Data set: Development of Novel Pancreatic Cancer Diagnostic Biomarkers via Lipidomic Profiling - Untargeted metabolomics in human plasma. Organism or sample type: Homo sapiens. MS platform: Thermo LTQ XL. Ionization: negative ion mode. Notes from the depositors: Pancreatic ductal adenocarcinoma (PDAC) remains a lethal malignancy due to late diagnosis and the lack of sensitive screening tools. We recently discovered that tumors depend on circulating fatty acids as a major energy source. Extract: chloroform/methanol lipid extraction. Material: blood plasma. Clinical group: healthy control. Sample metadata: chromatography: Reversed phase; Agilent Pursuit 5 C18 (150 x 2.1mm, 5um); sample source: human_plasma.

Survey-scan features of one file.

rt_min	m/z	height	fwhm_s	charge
4.82	139.0	7.8e4	16	-
4.82	409.4	7.5e4	3	-
4.83	113.0	1.4e6	10	-
4.83	181.0	3.2e5	12	-
4.83	369.3	1.9e5	15	-
4.83	317.2	1.9e5	4	-
4.83	425.4	7.5e4	4	-
4.86	334.3	1.7e5	5	-
4.87	397.4	1.2e5	5	-
4.88	393.3	1.8e5	10	-
4.89	271.2	5.6e4	4	-
4.89	395.3	5.5e4	2	-
4.90	173.1	1.5e5	10	-
4.90	201.1	7.5e4	10	-
4.90	229.2	7.1e4	22	-
4.90	257.2	6.2e4	4	-
4.90	243.2	5.5e4	4	-
4.90	285.2	5.0e4	2	-
4.90	293.2	4.7e4	4	-
4.91	187.1	7.9e4	11	-
4.91	215.2	5.3e4	2	-
4.91	159.1	5.1e4	2	-
4.95	103.0	1.1e5	14	-
4.96	377.3	1.0e6	5	1
4.96	387.3	2.2e5	5	-
4.97	404.3	2.0e5	5	-
4.99	346.2	5.4e5	5	1
4.99	564.3	5.0e5	5	1
5.02	91.0	6.4e4	17	-
5.02	327.3	5.3e4	4	-
5.05	857.5	1.5e5	7	1
5.05	391.3	4.4e4	6	-
5.08	447.4	9.5e4	5	-
5.10	833.5	1.4e5	7	1
5.11	187.1	5.7e4	14	-
5.12	465.3	7.3e4	17	-
5.12	165.0	4.9e4	8	-
5.12	250.1	4.3e4	11	-
5.15	648.4	4.9e4	3	-
5.18	859.5	4.1e4	5	-
5.18	145.1	4.1e4	6	-
5.18	215.2	3.9e4	3	-
5.18	159.1	3.6e4	8	-
5.19	257.2	4.5e4	12	-
5.19	243.2	4.2e4	15	-
5.23	293.2	4.8e4	9	-
5.23	117.0	4.7e4	7	-
5.24	527.3	6.2e4	2	-
5.26	313.3	4.9e4	9	-
5.27	113.0	5.8e5	9	-
5.27	383.4	1.4e5	8	-
5.27	397.4	1.3e5	8	-
5.27	181.0	1.1e5	7	-
5.27	411.4	1.1e5	7	-
5.27	341.3	8.6e4	13	-
5.27	327.3	5.7e4	15	-
5.27	395.4	4.8e4	3	-
5.28	283.3	2.4e5	5	-
5.28	319.2	8.0e4	3	-
5.28	249.0	6.9e4	6	-
5.28	381.3	5.4e4	6	-
5.28	409.4	4.7e4	3	-
5.29	370.3	9.9e4	6	-
5.30	425.4	5.4e4	4	-
5.32	367.2	1.3e5	6	-
5.32	372.3	1.2e5	3	-
5.32	353.3	7.6e4	4	-
5.32	299.3	5.2e4	15	-
5.32	285.2	4.7e4	12	-
5.33	243.2	5.7e4	6	-
5.36	391.3	6.6e4	10	-
5.37	433.3	7.3e4	11	-
5.37	419.3	7.2e4	11	-
5.38	835.5	1.3e5	7	1
5.38	139.0	1.2e5	21	-
5.38	169.0	7.2e4	131	-
5.38	165.0	7.0e4	27	-
5.38	909.5	5.4e4	3	-
5.39	115.1	5.7e4	6	-
5.40	465.3	5.1e4	7	-
5.43	885.5	4.2e5	11	1
5.46	344.0	9.5e4	47	-
5.46	405.3	8.9e4	10	-
5.46	62.0	7.4e4	10	-
5.46	447.4	5.7e4	11	-
5.47	115.1	8.6e4	9	-
5.47	145.7	7.4e4	14	-
5.47	887.6	6.9e4	12	-
5.49	861.5	1.7e5	12	1
5.49	213.0	1.1e5	116	-
5.61	117.0	4.6e4	16	-
5.62	201.1	4.0e4	9	-
5.62	257.2	3.3e4	12	-
5.68	173.1	8.4e4	15	-
5.73	201.1	5.4e4	6	-
5.73	229.2	4.9e4	13	-
5.73	411.4	4.0e4	24	-
5.73	425.4	3.4e4	5	-
5.73	355.3	4.0e4	6	-
5.73	285.2	3.8e4	25	-
